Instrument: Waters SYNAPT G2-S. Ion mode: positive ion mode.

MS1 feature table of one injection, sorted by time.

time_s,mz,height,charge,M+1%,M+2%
704,499.311,2.2e3,2,55,-
704,637.408,1.7e3,-,-,-
704,801.486,1.7e3,-,-,-
704,533.292,1.2e3,-,-,-
704,750.536,1.1e3,-,-,-
705,529.345,5.6e3,-,-,-
705,876.523,3.2e3,-,-,-
705,383.308,2.8e3,-,-,-
705,707.428,2.0e3,-,-,-
705,347.193,1.8e3,-,-,-
705,298.309,1.7e3,-,-,-
705,380.250,1.7e3,-,-,-
705,479.773,1.6e3,-,-,-
705,507.300,1.2e3,-,-,-
705,126.960,9.0e2,-,-,-
706,343.285,6.2e3,-,-,-
706,293.185,5.0e3,-,-,-
706,832.496,3.6e3,-,-,-
706,788.476,2.2e3,-,-,-
706,371.162,2.1e3,-,-,-
706,182.190,2.1e3,-,-,-
706,875.521,1.7e3,-,-,-
706,957.486,1.6e3,-,-,-
706,326.378,1.6e3,-,-,-
706,358.241,1.5e3,-,-,-
706,223.144,1.2e3,-,-,-
706,797.523,1.2e3,-,-,-
706,733.468,1.1e3,-,-,-
707,752.510,6.7e3,1,55,-
707,366.138,5.9e3,-,-,-
707,897.493,5.6e3,1,40,-
707,677.407,4.5e3,1,46,-
707,913.461,3.3e3,1,59,-
707,831.486,2.5e3,-,-,-
707,549.489,2.0e3,-,-,-
707,256.263,1.8e3,-,-,-
707,163.075,1.2e3,-,-,-
707,177.128,9.1e2,-,-,-
708,853.465,6.3e3,1,60,-
708,809.441,6.3e3,1,47,-
708,468.417,6.2e3,-,-,-
708,454.290,5.6e3,-,-,-
708,374.377,4.9e3,1,33,-
708,335.218,4.3e3,1,24,-
708,869.438,3.6e3,-,-,-
708,321.240,2.7e3,-,-,-
708,436.281,2.7e3,-,-,-
708,788.465,2.4e3,-,-,-
708,755.533,2.0e3,-,-,-
708,633.347,1.7e3,-,-,-
708,503.499,1.6e3,-,-,-
709,459.421,5.0e3,-,-,-
709,825.410,3.9e3,1,28,-
709,235.169,3.9e3,-,-,-
709,635.362,3.8e3,1,47,-
709,534.293,3.1e3,-,-,-
709,669.416,2.9e3,-,-,-
709,313.274,2.7e3,-,-,-
709,787.458,2.4e3,-,-,-
709,825.430,2.0e3,-,-,-
709,657.314,1.8e3,-,-,-
709,833.489,1.5e3,-,-,-
710,478.325,5.6e3,-,-,-
710,743.432,3.8e3,-,-,-
710,781.387,3.3e3,-,-,-
710,481.269,2.0e3,-,-,-
710,340.291,1.7e3,-,-,-
710,707.414,1.4e3,-,-,-
710,759.418,1.2e3,-,-,-
710,577.355,1.2e3,-,-,-
710,395.215,1.1e3,-,-,-
711,199.073,4.2e3,-,-,-
711,570.471,3.9e3,-,-,-
711,581.366,3.5e3,-,-,-
711,567.303,3.5e3,-,-,-
711,177.091,2.7e3,-,-,-
711,544.333,2.0e3,-,-,-
711,374.188,1.3e3,-,-,-
711,629.532,1.3e3,-,-,-
711,583.370,1.0e3,-,-,-
712,394.328,5.8e3,1,22,-
712,537.336,5.7e3,-,-,-
712,325.273,4.8e3,-,-,-
712,721.389,4.6e3,-,-,-
712,313.234,4.2e3,-,-,-
712,269.208,4.1e3,-,-,-
712,307.262,3.3e3,-,-,-
712,515.356,2.7e3,-,-,-
712,313.211,2.4e3,-,-,-
712,745.444,2.4e3,-,-,-
712,767.548,2.3e3,-,-,-
712,354.335,2.1e3,-,-,-
712,161.133,2.0e3,-,-,-
712,151.098,1.3e3,-,-,-
712,163.148,1.3e3,-,-,-
712,133.102,1.2e3,-,-,-
713,351.098,6.4e3,-,-,-
713,149.024,6.1e3,-,-,-
713,969.401,4.6e3,1,57,-
713,471.330,4.1e3,-,-,-
